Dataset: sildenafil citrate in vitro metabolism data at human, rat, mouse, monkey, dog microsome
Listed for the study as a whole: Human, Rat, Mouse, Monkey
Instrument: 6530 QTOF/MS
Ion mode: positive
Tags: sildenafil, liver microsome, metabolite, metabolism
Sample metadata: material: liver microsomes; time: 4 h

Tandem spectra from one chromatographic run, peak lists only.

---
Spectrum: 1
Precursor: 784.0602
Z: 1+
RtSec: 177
mz_values: [136.059, 150.057, 178.090, 228.907, 302.043, 330.061, 330.936, 331.074, 340.002, 350.009, 368.002, 447.975, 465.983, 479.993]
intensity_values: [38, 28, 27, 19, 27, 19, 71, 32, 100, 44, 24, 21, 51, 23]

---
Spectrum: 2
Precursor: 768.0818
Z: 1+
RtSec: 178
mz_values: [108.047, 136.064, 204.058, 222.077, 250.095, 312.049, 314.963, 324.036, 334.036, 421.008, 439.001, 503.956, 520.982, 652.080]
intensity_values: [25, 42, 27, 30, 46, 100, 40, 54, 68, 54, 27, 28, 26, 31]

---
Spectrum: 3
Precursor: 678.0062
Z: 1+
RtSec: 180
mz_values: [136.062, 176.030, 216.912, 233.965, 234.923, 312.041, 312.939, 313.689, 328.231, 330.049, 330.938, 331.947, 368.014, 500.812]
intensity_values: [34, 23, 22, 18, 18, 27, 38, 24, 17, 25, 100, 17, 17, 21]

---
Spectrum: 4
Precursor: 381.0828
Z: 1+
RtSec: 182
mz_values: [115.040, 136.062, 137.065, 150.051, 158.061, 175.892, 192.874, 202.907, 203.949, 215.871, 216.892, 220.917, 237.993, 242.857]
intensity_values: [11, 90, 26, 15, 11, 11, 16, 73, 12, 11, 12, 100, 14, 11]

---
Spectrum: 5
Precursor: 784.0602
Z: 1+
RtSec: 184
mz_values: [108.043, 204.065, 216.913, 232.956, 270.918, 312.038, 330.940, 340.003, 350.014, 368.007, 437.981, 545.967, 569.136, 631.988]
intensity_values: [34, 62, 33, 38, 32, 48, 35, 100, 38, 40, 50, 28, 35, 30]

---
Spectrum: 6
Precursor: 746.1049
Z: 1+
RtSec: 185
mz_values: [108.045, 136.061, 150.056, 151.060, 178.087, 204.064, 276.064, 302.044, 303.050, 312.051, 320.054, 400.020, 410.028, 594.022]
intensity_values: [16, 50, 41, 5, 4, 9, 8, 100, 13, 8, 34, 12, 5, 4]

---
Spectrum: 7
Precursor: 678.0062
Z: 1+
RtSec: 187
mz_values: [136.061, 137.061, 174.021, 214.957, 216.911, 270.900, 273.083, 285.009, 312.055, 330.055, 330.948, 410.911, 447.993, 609.456]
intensity_values: [63, 35, 34, 38, 31, 18, 21, 22, 28, 100, 25, 24, 16, 19]

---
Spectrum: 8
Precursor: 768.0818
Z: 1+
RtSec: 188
mz_values: [108.044, 136.062, 150.052, 200.932, 204.064, 312.043, 314.968, 324.033, 330.070, 408.932, 441.998, 449.997, 512.003, 759.012]
intensity_values: [58, 63, 56, 46, 51, 47, 100, 52, 83, 49, 50, 49, 61, 47]

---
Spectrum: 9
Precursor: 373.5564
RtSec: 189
mz_values: [103.049, 108.045, 119.037, 122.059, 123.057, 124.035, 136.062, 136.929, 137.064, 176.062, 178.074, 200.924, 204.065, 222.078]
intensity_values: [3, 37, 13, 3, 3, 3, 100, 3, 8, 3, 5, 3, 4, 4]

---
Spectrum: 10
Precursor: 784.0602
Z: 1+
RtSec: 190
mz_values: [106.000, 136.946, 166.057, 178.089, 204.069, 221.093, 223.076, 250.105, 302.044, 312.942, 314.949, 330.937, 350.006, 615.035]
intensity_values: [25, 14, 25, 25, 16, 35, 28, 17, 18, 14, 29, 100, 34, 15]

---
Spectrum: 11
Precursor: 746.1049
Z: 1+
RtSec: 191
mz_values: [108.044, 136.063, 137.062, 150.055, 178.088, 204.062, 276.067, 302.045, 303.048, 312.048, 320.055, 400.026, 410.042, 594.015]
intensity_values: [10, 31, 5, 22, 4, 8, 5, 100, 16, 10, 24, 9, 5, 5]

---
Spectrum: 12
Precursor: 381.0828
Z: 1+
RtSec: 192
mz_values: [129.141, 136.065, 137.069, 140.954, 186.911, 202.907, 220.920, 234.931, 243.878, 262.886, 306.833, 312.047, 322.854, 334.031]
intensity_values: [9, 19, 12, 9, 8, 88, 100, 12, 18, 9, 8, 10, 14, 10]

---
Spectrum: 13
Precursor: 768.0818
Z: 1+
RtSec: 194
mz_values: [136.058, 150.055, 167.080, 183.065, 204.066, 233.086, 296.957, 314.959, 315.007, 322.961, 330.062, 367.004, 520.976, 670.078]
intensity_values: [50, 65, 100, 49, 81, 47, 43, 62, 54, 46, 54, 82, 71, 40]

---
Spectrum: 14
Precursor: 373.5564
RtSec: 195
mz_values: [108.045, 109.047, 119.035, 130.062, 136.063, 136.936, 137.066, 148.056, 158.060, 176.999, 186.066, 200.920, 204.071, 320.047]
intensity_values: [44, 7, 11, 4, 100, 4, 7, 3, 4, 7, 3, 3, 4, 3]

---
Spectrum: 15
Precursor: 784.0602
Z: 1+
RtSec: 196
mz_values: [129.100, 160.070, 222.073, 250.091, 312.925, 320.054, 330.940, 339.991, 350.007, 357.032, 410.932, 437.978, 582.729, 590.699]
intensity_values: [82, 57, 55, 78, 89, 74, 76, 100, 92, 71, 65, 57, 55, 66]

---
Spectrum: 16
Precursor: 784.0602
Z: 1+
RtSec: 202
mz_values: [136.062, 204.065, 233.132, 250.089, 312.047, 320.057, 330.061, 330.939, 331.081, 340.004, 350.007, 465.984, 616.047, 659.895]
intensity_values: [56, 35, 41, 35, 84, 32, 29, 28, 24, 60, 100, 24, 23, 24]

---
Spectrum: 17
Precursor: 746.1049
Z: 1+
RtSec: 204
mz_values: [108.044, 136.063, 150.057, 151.059, 176.996, 178.083, 204.066, 276.069, 302.045, 303.045, 320.056, 400.025, 410.031, 594.010]
intensity_values: [16, 37, 23, 4, 3, 3, 7, 5, 100, 10, 23, 7, 3, 4]

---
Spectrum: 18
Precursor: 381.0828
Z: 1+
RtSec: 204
mz_values: [108.047, 121.079, 136.064, 136.929, 158.063, 176.996, 190.830, 202.910, 204.930, 214.941, 220.919, 304.841, 312.048, 324.841]
intensity_values: [22, 26, 57, 26, 19, 14, 19, 78, 20, 26, 100, 40, 16, 18]

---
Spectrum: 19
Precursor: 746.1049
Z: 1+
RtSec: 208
mz_values: [108.045, 136.062, 150.055, 176.994, 204.063, 276.065, 302.044, 303.055, 312.051, 320.056, 321.062, 400.021, 410.030, 564.864]
intensity_values: [8, 37, 27, 9, 10, 10, 100, 7, 10, 26, 5, 7, 8, 6]

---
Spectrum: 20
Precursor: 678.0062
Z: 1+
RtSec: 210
mz_values: [136.061, 166.078, 167.078, 216.889, 302.032, 314.927, 330.066, 386.023, 394.967, 402.841, 418.958, 448.005, 484.735, 540.744]
intensity_values: [100, 44, 40, 30, 52, 43, 53, 31, 37, 42, 77, 50, 28, 43]

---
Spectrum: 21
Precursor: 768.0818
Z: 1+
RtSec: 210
mz_values: [150.055, 178.081, 210.157, 221.081, 280.032, 312.053, 324.020, 342.048, 352.052, 421.015, 486.021, 518.980, 637.028, 655.066]
intensity_values: [100, 87, 50, 38, 39, 66, 53, 39, 47, 60, 44, 45, 51, 40]

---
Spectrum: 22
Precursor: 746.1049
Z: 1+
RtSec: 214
mz_values: [108.044, 136.063, 150.055, 176.994, 178.088, 204.068, 258.052, 276.067, 302.044, 303.045, 312.057, 320.055, 400.024, 594.016]
intensity_values: [12, 26, 36, 4, 8, 8, 9, 9, 100, 9, 7, 23, 10, 5]

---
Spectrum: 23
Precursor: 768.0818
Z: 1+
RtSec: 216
mz_values: [137.064, 167.081, 186.980, 296.958, 298.894, 312.055, 314.967, 324.040, 334.031, 367.001, 433.995, 501.023, 520.969, 653.081]
intensity_values: [25, 25, 27, 32, 35, 43, 100, 31, 46, 28, 25, 40, 43, 39]

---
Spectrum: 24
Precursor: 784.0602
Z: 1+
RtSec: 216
mz_values: [160.071, 180.068, 196.105, 214.083, 216.091, 222.078, 238.077, 312.048, 330.933, 340.089, 350.009, 368.017, 453.144, 465.991]
intensity_values: [25, 31, 33, 37, 35, 83, 29, 71, 100, 47, 33, 60, 32, 31]

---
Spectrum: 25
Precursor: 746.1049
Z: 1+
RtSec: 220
mz_values: [108.046, 136.064, 150.057, 178.086, 204.066, 258.055, 276.064, 302.044, 312.053, 320.057, 321.050, 400.017, 410.032, 428.040]
intensity_values: [9, 48, 42, 8, 12, 6, 8, 100, 7, 26, 6, 8, 9, 7]

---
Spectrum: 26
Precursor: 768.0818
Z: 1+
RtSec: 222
mz_values: [150.054, 204.072, 250.094, 312.051, 314.973, 324.014, 422.009, 431.998, 501.983, 513.749, 521.962, 616.976, 632.052, 752.407]
intensity_values: [35, 50, 51, 81, 29, 95, 83, 100, 33, 29, 34, 56, 31, 29]

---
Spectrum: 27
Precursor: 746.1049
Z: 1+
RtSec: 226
mz_values: [108.045, 136.061, 150.057, 178.084, 204.065, 258.056, 302.043, 303.050, 320.054, 330.060, 400.020, 410.030, 507.991, 514.054]
intensity_values: [13, 47, 32, 6, 10, 7, 100, 11, 26, 6, 9, 6, 4, 4]

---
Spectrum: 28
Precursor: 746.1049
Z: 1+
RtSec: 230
mz_values: [108.043, 136.062, 150.058, 178.090, 222.076, 258.056, 276.061, 294.083, 302.045, 303.051, 312.052, 320.057, 400.020, 410.036]
intensity_values: [10, 29, 39, 6, 9, 7, 14, 5, 100, 9, 5, 38, 11, 5]

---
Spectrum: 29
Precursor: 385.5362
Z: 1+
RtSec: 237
mz_values: [123.057, 136.061, 194.913, 209.054, 222.065, 222.897, 240.854, 246.006, 258.872, 262.879, 263.009, 275.162, 312.917, 382.919]
intensity_values: [22, 100, 26, 15, 21, 32, 21, 17, 18, 35, 45, 15, 30, 44]

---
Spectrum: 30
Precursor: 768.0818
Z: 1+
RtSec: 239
mz_values: [108.043, 150.063, 158.041, 204.066, 222.076, 274.106, 307.010, 324.018, 357.129, 368.986, 394.937, 420.992, 520.976, 617.010]
intensity_values: [100, 69, 68, 67, 82, 68, 58, 68, 57, 78, 62, 58, 82, 72]

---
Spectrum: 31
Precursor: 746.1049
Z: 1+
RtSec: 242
mz_values: [108.045, 136.062, 150.054, 204.068, 222.077, 276.063, 302.044, 303.047, 312.050, 320.055, 321.071, 400.018, 410.024, 594.016]
intensity_values: [11, 34, 32, 5, 4, 7, 100, 14, 14, 31, 4, 10, 6, 6]

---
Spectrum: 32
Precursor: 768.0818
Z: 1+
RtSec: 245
mz_values: [150.053, 151.056, 158.050, 214.087, 218.929, 250.085, 251.093, 314.971, 341.048, 407.161, 503.942, 513.279, 520.977, 599.981]
intensity_values: [71, 25, 33, 34, 24, 53, 30, 100, 24, 56, 73, 29, 77, 35]

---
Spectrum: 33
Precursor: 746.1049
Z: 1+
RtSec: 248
mz_values: [108.048, 136.061, 150.056, 204.064, 258.054, 276.069, 302.046, 303.049, 312.055, 320.054, 400.017, 401.023, 410.029, 594.019]
intensity_values: [8, 36, 26, 6, 6, 4, 100, 12, 4, 29, 6, 6, 10, 5]

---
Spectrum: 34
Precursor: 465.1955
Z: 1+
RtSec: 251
mz_values: [136.062, 220.914, 226.091, 227.094, 253.070, 273.810, 278.146, 280.088, 281.106, 283.117, 309.137, 310.139, 329.090, 363.106]
intensity_values: [79, 22, 32, 27, 27, 51, 25, 19, 100, 68, 49, 89, 21, 26]

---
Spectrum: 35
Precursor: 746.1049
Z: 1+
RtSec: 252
mz_values: [136.062, 150.056, 176.998, 178.088, 204.069, 276.062, 302.046, 303.045, 312.052, 320.055, 400.019, 428.034, 478.013, 594.004]
intensity_values: [50, 39, 11, 12, 11, 8, 100, 19, 8, 21, 10, 7, 7, 8]

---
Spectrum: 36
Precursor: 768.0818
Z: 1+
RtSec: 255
mz_values: [136.066, 150.056, 167.079, 188.124, 222.076, 302.038, 303.032, 328.139, 334.026, 351.971, 520.988, 521.963, 594.723, 616.979]
intensity_values: [29, 30, 51, 48, 32, 41, 76, 30, 33, 29, 100, 28, 29, 38]

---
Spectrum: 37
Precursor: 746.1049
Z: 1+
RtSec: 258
mz_values: [108.046, 136.061, 150.058, 196.099, 204.070, 222.076, 276.066, 302.045, 303.048, 312.050, 320.058, 400.019, 428.025, 594.018]
intensity_values: [15, 27, 43, 7, 11, 7, 7, 100, 19, 9, 34, 6, 7, 7]

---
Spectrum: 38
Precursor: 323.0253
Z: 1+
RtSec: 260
mz_values: [106.042, 135.005, 148.041, 160.049, 168.900, 182.904, 184.901, 202.910, 203.033, 217.041, 220.922, 222.848, 251.995, 280.869]
intensity_values: [9, 12, 11, 11, 10, 8, 23, 100, 14, 23, 54, 10, 11, 8]

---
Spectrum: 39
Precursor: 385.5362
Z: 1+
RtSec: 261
mz_values: [108.050, 136.061, 139.917, 152.067, 175.090, 213.867, 220.928, 240.898, 242.881, 262.882, 268.849, 276.993, 286.862, 288.863]
intensity_values: [17, 100, 18, 30, 15, 33, 62, 23, 39, 18, 16, 18, 19, 25]

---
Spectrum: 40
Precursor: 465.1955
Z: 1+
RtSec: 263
mz_values: [136.064, 236.084, 241.087, 253.108, 281.103, 282.100, 284.894, 295.120, 309.140, 322.860, 329.842, 351.810, 362.104, 376.789]
intensity_values: [76, 29, 27, 21, 100, 35, 31, 20, 36, 27, 25, 21, 24, 20]

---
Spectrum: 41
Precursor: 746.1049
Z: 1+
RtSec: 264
mz_values: [136.063, 150.055, 151.061, 178.091, 204.069, 276.060, 284.031, 294.071, 302.044, 303.044, 320.054, 321.052, 400.020, 410.021]
intensity_values: [21, 30, 5, 7, 8, 8, 5, 7, 100, 7, 43, 8, 19, 9]

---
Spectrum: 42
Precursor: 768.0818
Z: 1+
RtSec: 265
mz_values: [136.059, 166.058, 167.085, 216.994, 280.898, 349.971, 403.979, 422.003, 439.013, 448.962, 501.974, 512.954, 521.956, 599.977]
intensity_values: [63, 65, 100, 93, 52, 49, 72, 75, 44, 41, 52, 70, 57, 61]

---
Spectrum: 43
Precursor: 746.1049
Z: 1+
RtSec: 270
mz_values: [108.046, 136.063, 150.056, 176.996, 204.069, 276.066, 302.045, 303.046, 320.058, 321.056, 400.024, 410.010, 594.021, 710.236]
intensity_values: [23, 43, 23, 10, 8, 15, 100, 13, 38, 13, 8, 6, 6, 9]

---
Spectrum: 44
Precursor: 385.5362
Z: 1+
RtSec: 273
mz_values: [119.032, 136.065, 137.063, 149.082, 202.910, 205.881, 206.073, 220.923, 224.851, 244.000, 258.863, 271.848, 280.885, 310.012]
intensity_values: [36, 100, 18, 21, 51, 29, 25, 22, 16, 18, 50, 18, 24, 18]

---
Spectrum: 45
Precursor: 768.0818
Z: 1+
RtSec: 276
mz_values: [136.060, 150.052, 216.987, 250.090, 312.056, 366.997, 432.003, 433.991, 503.951, 519.988, 520.976, 554.682, 654.082, 674.656]
intensity_values: [76, 75, 69, 55, 87, 78, 82, 52, 42, 37, 100, 37, 39, 43]

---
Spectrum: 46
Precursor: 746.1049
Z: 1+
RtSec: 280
mz_values: [108.044, 119.031, 136.063, 150.055, 161.083, 204.066, 205.067, 276.047, 302.043, 303.051, 312.045, 320.054, 400.019, 433.437]
intensity_values: [13, 5, 18, 36, 4, 14, 5, 5, 100, 9, 4, 28, 10, 5]

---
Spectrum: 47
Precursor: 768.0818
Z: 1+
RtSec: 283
mz_values: [129.104, 136.057, 150.056, 218.988, 302.052, 303.052, 314.964, 330.055, 366.993, 395.919, 431.989, 503.932, 520.984, 521.981]
intensity_values: [35, 37, 48, 31, 32, 34, 53, 46, 40, 36, 33, 39, 100, 32]

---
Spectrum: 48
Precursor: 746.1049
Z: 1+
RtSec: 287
mz_values: [108.047, 136.063, 150.056, 178.084, 204.066, 221.101, 222.072, 276.063, 301.064, 302.046, 303.047, 312.048, 320.057, 400.023]
intensity_values: [11, 35, 39, 10, 14, 8, 8, 11, 7, 100, 15, 11, 28, 17]

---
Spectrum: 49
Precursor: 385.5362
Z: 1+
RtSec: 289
mz_values: [108.049, 125.058, 132.041, 136.061, 150.058, 200.918, 208.975, 211.948, 220.914, 224.902, 233.021, 280.880, 300.862, 334.984]
intensity_values: [13, 14, 16, 100, 11, 16, 21, 10, 12, 12, 12, 12, 15, 29]

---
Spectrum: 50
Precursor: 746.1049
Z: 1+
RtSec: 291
mz_values: [108.041, 136.061, 150.056, 176.994, 178.087, 223.074, 301.058, 302.043, 303.046, 313.054, 320.055, 321.062, 400.019, 428.035]
intensity_values: [8, 34, 25, 6, 8, 8, 11, 100, 18, 6, 35, 6, 15, 9]

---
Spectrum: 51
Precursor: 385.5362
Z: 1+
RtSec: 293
mz_values: [111.034, 136.059, 136.931, 150.059, 159.084, 164.962, 178.907, 196.958, 202.062, 204.083, 214.860, 217.973, 260.902, 280.877]
intensity_values: [24, 100, 28, 18, 15, 29, 20, 36, 22, 35, 15, 22, 18, 18]

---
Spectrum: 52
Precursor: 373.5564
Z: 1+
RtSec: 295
mz_values: [108.044, 119.037, 121.032, 136.062, 137.069, 150.058, 157.075, 175.086, 176.994, 192.853, 200.913, 204.062, 280.886, 302.047]
intensity_values: [63, 13, 6, 100, 11, 11, 10, 12, 6, 8, 6, 8, 16, 9]

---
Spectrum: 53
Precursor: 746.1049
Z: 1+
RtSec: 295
mz_values: [108.043, 136.061, 137.060, 150.057, 178.086, 204.072, 302.042, 303.044, 312.047, 320.060, 330.051, 400.035, 410.025, 478.038]
intensity_values: [20, 31, 8, 25, 8, 6, 100, 17, 11, 26, 7, 15, 8, 7]

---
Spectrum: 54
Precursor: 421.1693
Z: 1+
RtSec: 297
mz_values: [136.061, 150.054, 155.060, 156.963, 161.018, 253.099, 269.105, 270.104, 285.095, 286.097, 297.136, 300.890, 320.866, 322.854]
intensity_values: [45, 15, 19, 15, 13, 16, 100, 16, 24, 13, 23, 14, 13, 17]

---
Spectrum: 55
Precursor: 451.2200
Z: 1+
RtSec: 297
mz_values: [120.081, 121.078, 122.063, 136.065, 143.116, 204.903, 229.975, 247.830, 258.069, 258.867, 302.869, 311.854, 334.811, 368.810]
intensity_values: [100, 9, 13, 9, 19, 9, 16, 9, 7, 22, 12, 8, 17, 8]

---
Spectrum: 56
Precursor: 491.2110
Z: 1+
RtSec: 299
mz_values: [100.101, 101.078, 136.062, 225.112, 253.059, 269.944, 296.133, 297.091, 299.119, 310.128, 376.850, 414.766, 420.243, 474.180]
intensity_values: [45, 20, 100, 17, 18, 20, 17, 29, 16, 21, 28, 24, 18, 25]

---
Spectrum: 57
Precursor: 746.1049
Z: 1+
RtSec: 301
mz_values: [108.043, 136.062, 150.056, 176.997, 178.089, 187.078, 302.047, 303.045, 304.033, 320.061, 321.054, 400.024, 496.036, 594.025]
intensity_values: [11, 41, 34, 6, 6, 6, 100, 15, 6, 20, 7, 9, 9, 6]

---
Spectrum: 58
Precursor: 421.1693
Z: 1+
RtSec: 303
mz_values: [136.062, 157.070, 206.070, 232.949, 234.945, 240.061, 241.064, 242.088, 268.099, 269.105, 270.103, 282.875, 285.098, 297.132]
intensity_values: [39, 9, 13, 11, 9, 22, 15, 21, 16, 100, 29, 15, 24, 9]

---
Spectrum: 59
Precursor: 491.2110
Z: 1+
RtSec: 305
mz_values: [100.102, 170.063, 252.081, 281.101, 283.122, 284.119, 285.134, 296.862, 310.144, 312.048, 312.142, 322.856, 473.198, 474.202]
intensity_values: [100, 32, 42, 94, 97, 45, 34, 39, 60, 32, 49, 42, 86, 32]

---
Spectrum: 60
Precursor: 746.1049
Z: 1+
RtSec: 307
mz_values: [115.042, 136.060, 150.055, 151.056, 178.088, 204.069, 276.074, 302.046, 303.046, 320.054, 322.050, 400.027, 428.040, 594.023]
intensity_values: [7, 39, 40, 8, 25, 11, 14, 100, 11, 27, 7, 19, 8, 12]

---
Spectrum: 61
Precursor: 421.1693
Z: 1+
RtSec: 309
mz_values: [108.042, 118.923, 136.062, 146.054, 157.066, 204.916, 211.952, 260.896, 269.108, 270.105, 280.881, 282.868, 284.031, 341.317]
intensity_values: [25, 25, 49, 21, 23, 23, 27, 21, 100, 26, 40, 33, 29, 66]

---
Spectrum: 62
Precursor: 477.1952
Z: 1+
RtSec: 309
mz_values: [129.102, 136.060, 140.066, 147.116, 212.076, 220.914, 281.108, 282.114, 297.090, 298.860, 311.146, 334.802, 376.113, 378.120]
intensity_values: [31, 48, 40, 26, 31, 42, 100, 34, 37, 33, 42, 40, 27, 28]

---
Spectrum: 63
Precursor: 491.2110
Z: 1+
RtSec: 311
mz_values: [100.099, 136.046, 166.100, 222.066, 265.107, 281.112, 283.122, 296.868, 297.101, 308.791, 310.141, 401.990, 473.206, 474.209]
intensity_values: [100, 26, 24, 24, 23, 50, 44, 23, 38, 42, 80, 22, 76, 34]

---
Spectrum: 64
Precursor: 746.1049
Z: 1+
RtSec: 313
mz_values: [108.044, 136.066, 150.057, 176.996, 178.082, 204.065, 222.081, 258.051, 276.060, 302.044, 303.045, 320.058, 489.999, 608.350]
intensity_values: [7, 19, 31, 5, 5, 8, 6, 8, 5, 100, 14, 9, 6, 5]

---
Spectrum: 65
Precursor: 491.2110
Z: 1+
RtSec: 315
mz_values: [104.046, 136.060, 157.971, 281.110, 282.108, 297.094, 310.144, 311.146, 312.052, 318.822, 356.835, 375.105, 416.765, 473.197]
intensity_values: [39, 58, 37, 64, 48, 78, 95, 100, 35, 42, 46, 38, 50, 49]

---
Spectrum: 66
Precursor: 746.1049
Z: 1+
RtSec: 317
mz_values: [108.043, 136.064, 150.052, 175.081, 178.089, 204.061, 302.045, 303.048, 312.044, 320.059, 400.009, 410.027, 594.014, 711.067]
intensity_values: [19, 34, 25, 9, 9, 20, 100, 10, 17, 34, 11, 14, 9, 8]

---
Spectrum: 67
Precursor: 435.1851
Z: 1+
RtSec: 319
mz_values: [109.075, 136.931, 172.942, 211.051, 220.922, 240.067, 241.090, 253.074, 269.105, 270.108, 271.115, 285.100, 297.133, 299.143]
intensity_values: [6, 8, 6, 7, 8, 11, 10, 8, 100, 34, 7, 14, 9, 10]

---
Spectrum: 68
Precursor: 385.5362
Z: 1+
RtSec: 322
mz_values: [134.894, 152.907, 159.074, 161.137, 214.024, 222.915, 232.977, 240.865, 241.863, 258.870, 260.888, 293.818, 294.807, 324.892]
intensity_values: [63, 65, 46, 49, 77, 100, 71, 50, 55, 59, 84, 63, 90, 66]

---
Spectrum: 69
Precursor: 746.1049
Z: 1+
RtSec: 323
mz_values: [108.046, 136.063, 150.056, 151.055, 258.052, 302.043, 303.043, 312.054, 320.052, 321.059, 400.030, 411.036, 557.987, 571.694]
intensity_values: [18, 20, 9, 8, 8, 100, 5, 6, 31, 18, 19, 6, 5, 6]

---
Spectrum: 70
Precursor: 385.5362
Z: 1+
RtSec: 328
mz_values: [108.043, 109.048, 111.095, 118.080, 136.058, 151.906, 220.915, 222.893, 222.920, 240.892, 242.886, 258.867, 280.888, 315.043]
intensity_values: [67, 36, 39, 40, 100, 41, 50, 40, 35, 56, 90, 48, 35, 38]

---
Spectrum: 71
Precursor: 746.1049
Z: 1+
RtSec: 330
mz_values: [136.063, 150.057, 178.084, 250.078, 277.071, 302.044, 303.045, 312.046, 320.053, 400.023, 419.072, 514.046, 576.001, 594.021]
intensity_values: [46, 34, 8, 7, 7, 100, 23, 10, 40, 8, 9, 9, 10, 8]

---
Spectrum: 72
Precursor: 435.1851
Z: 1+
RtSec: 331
mz_values: [196.090, 199.050, 220.914, 227.062, 240.062, 268.105, 269.105, 270.110, 271.122, 285.098, 297.141, 298.147, 317.067, 318.082]
intensity_values: [9, 20, 10, 11, 17, 11, 100, 31, 10, 18, 13, 15, 10, 10]

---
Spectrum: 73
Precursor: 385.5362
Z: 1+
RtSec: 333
mz_values: [136.064, 150.049, 182.860, 214.080, 223.052, 240.890, 249.886, 252.053, 258.871, 262.871, 264.877, 274.933, 280.893, 283.152]
intensity_values: [100, 39, 43, 25, 44, 36, 26, 57, 57, 25, 51, 32, 28, 25]

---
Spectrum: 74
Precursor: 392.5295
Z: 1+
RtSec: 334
mz_values: [108.043, 136.061, 137.060, 152.902, 165.087, 199.980, 224.967, 239.086, 240.083, 244.883, 270.863, 280.875, 302.861, 366.763]
intensity_values: [24, 100, 21, 18, 11, 8, 17, 9, 8, 28, 19, 10, 11, 9]

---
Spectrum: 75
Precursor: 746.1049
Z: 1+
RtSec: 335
mz_values: [108.045, 136.063, 150.057, 164.992, 178.089, 179.087, 276.069, 301.052, 302.046, 320.057, 321.054, 330.071, 400.023, 490.006]
intensity_values: [8, 23, 9, 7, 5, 9, 13, 6, 100, 12, 8, 6, 8, 11]

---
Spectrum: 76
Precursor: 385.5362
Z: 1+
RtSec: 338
mz_values: [122.055, 123.062, 136.063, 156.946, 160.981, 164.867, 180.909, 222.886, 231.861, 239.867, 239.990, 256.843, 264.886, 280.892]
intensity_values: [35, 28, 100, 26, 38, 37, 35, 63, 31, 26, 25, 39, 29, 32]

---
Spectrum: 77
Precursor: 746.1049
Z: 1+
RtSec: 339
mz_values: [108.043, 136.061, 137.068, 149.082, 150.060, 204.058, 205.065, 258.051, 276.061, 302.045, 312.046, 313.052, 320.055, 375.046]
intensity_values: [14, 30, 13, 9, 25, 10, 14, 16, 12, 100, 9, 7, 88, 10]

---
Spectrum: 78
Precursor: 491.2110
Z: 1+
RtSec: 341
mz_values: [101.106, 164.076, 240.104, 249.869, 279.127, 281.105, 282.112, 283.124, 309.135, 323.123, 330.811, 352.177, 354.814, 473.199]
intensity_values: [41, 23, 32, 23, 23, 100, 31, 40, 90, 28, 23, 22, 22, 26]

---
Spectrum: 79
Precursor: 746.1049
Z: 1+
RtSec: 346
mz_values: [108.041, 119.030, 136.059, 137.060, 150.054, 176.992, 178.087, 204.068, 222.074, 259.052, 302.043, 320.055, 410.030, 578.080]
intensity_values: [14, 10, 15, 13, 33, 16, 11, 29, 15, 10, 100, 72, 17, 11]

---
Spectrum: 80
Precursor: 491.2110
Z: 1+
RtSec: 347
mz_values: [100.100, 136.073, 184.090, 272.815, 281.111, 282.110, 283.121, 309.147, 310.137, 311.142, 331.715, 375.116, 414.766, 473.196]
intensity_values: [100, 18, 19, 17, 62, 23, 33, 32, 25, 39, 19, 33, 17, 35]

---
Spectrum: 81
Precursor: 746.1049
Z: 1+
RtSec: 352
mz_values: [108.045, 109.045, 136.064, 150.056, 178.081, 258.049, 302.042, 303.044, 312.051, 320.059, 330.066, 410.025, 428.045, 562.638]
intensity_values: [22, 7, 33, 29, 14, 7, 100, 11, 11, 32, 7, 7, 6, 8]

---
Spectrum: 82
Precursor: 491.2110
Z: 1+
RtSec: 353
mz_values: [100.098, 101.099, 139.086, 154.103, 166.044, 266.073, 266.119, 281.103, 283.117, 309.135, 343.820, 356.754, 375.121, 473.200]
intensity_values: [100, 33, 33, 34, 31, 28, 44, 47, 31, 43, 34, 26, 29, 39]

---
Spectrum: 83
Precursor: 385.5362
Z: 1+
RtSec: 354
mz_values: [136.063, 137.071, 148.041, 150.052, 156.894, 158.900, 202.904, 220.922, 242.899, 258.864, 262.882, 264.877, 282.883, 298.914]
intensity_values: [100, 21, 23, 48, 26, 12, 15, 34, 14, 14, 19, 13, 24, 14]

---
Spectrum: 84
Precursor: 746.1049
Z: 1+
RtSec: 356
mz_values: [125.071, 136.063, 150.051, 196.096, 204.065, 302.044, 303.039, 320.058, 321.077, 400.029, 401.027, 477.961, 496.039, 531.298]
intensity_values: [7, 39, 25, 7, 8, 100, 8, 53, 8, 12, 10, 8, 6, 6]

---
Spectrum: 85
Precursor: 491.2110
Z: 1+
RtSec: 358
mz_values: [100.096, 108.041, 130.070, 136.063, 163.048, 181.054, 267.077, 281.101, 282.107, 298.104, 378.930, 390.850, 418.790, 473.180]
intensity_values: [100, 25, 21, 88, 20, 19, 22, 14, 18, 55, 15, 41, 20, 36]

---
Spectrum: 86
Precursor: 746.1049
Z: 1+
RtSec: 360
mz_values: [108.045, 136.063, 150.057, 166.059, 178.092, 204.064, 215.071, 276.059, 302.043, 312.050, 320.053, 400.028, 428.035, 451.120]
intensity_values: [9, 73, 25, 13, 9, 10, 8, 14, 100, 14, 22, 16, 9, 9]

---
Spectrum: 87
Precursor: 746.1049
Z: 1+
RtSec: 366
mz_values: [124.079, 136.060, 150.053, 258.041, 276.073, 278.065, 302.047, 303.046, 312.051, 320.056, 400.018, 410.019, 576.010, 717.631]
intensity_values: [7, 49, 20, 14, 9, 7, 100, 21, 21, 27, 10, 9, 6, 16]

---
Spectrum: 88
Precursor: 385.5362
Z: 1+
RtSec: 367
mz_values: [108.048, 123.042, 124.058, 136.062, 150.893, 152.057, 176.071, 198.935, 214.877, 220.918, 258.859, 264.881, 270.849, 331.138]
intensity_values: [28, 25, 22, 100, 26, 27, 24, 26, 29, 31, 21, 26, 35, 32]

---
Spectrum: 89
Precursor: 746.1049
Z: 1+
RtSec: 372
mz_values: [108.045, 114.067, 136.062, 150.057, 151.055, 204.062, 302.045, 303.051, 312.049, 320.052, 321.059, 510.712, 514.040, 594.033]
intensity_values: [26, 9, 24, 34, 16, 33, 100, 19, 11, 38, 10, 9, 9, 7]

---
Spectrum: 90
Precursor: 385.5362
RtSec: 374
mz_values: [108.042, 109.027, 136.064, 150.062, 176.907, 181.955, 194.933, 243.888, 269.885, 280.888, 280.999, 312.041, 317.996, 380.709]
intensity_values: [31, 33, 100, 36, 28, 54, 23, 52, 21, 46, 26, 25, 32, 36]

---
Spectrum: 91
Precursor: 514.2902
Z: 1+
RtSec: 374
mz_values: [117.063, 129.107, 140.069, 141.005, 208.098, 211.916, 216.982, 226.129, 251.841, 256.163, 343.853, 362.880, 364.893, 477.771]
intensity_values: [27, 95, 24, 35, 100, 40, 21, 43, 51, 30, 30, 34, 45, 33]
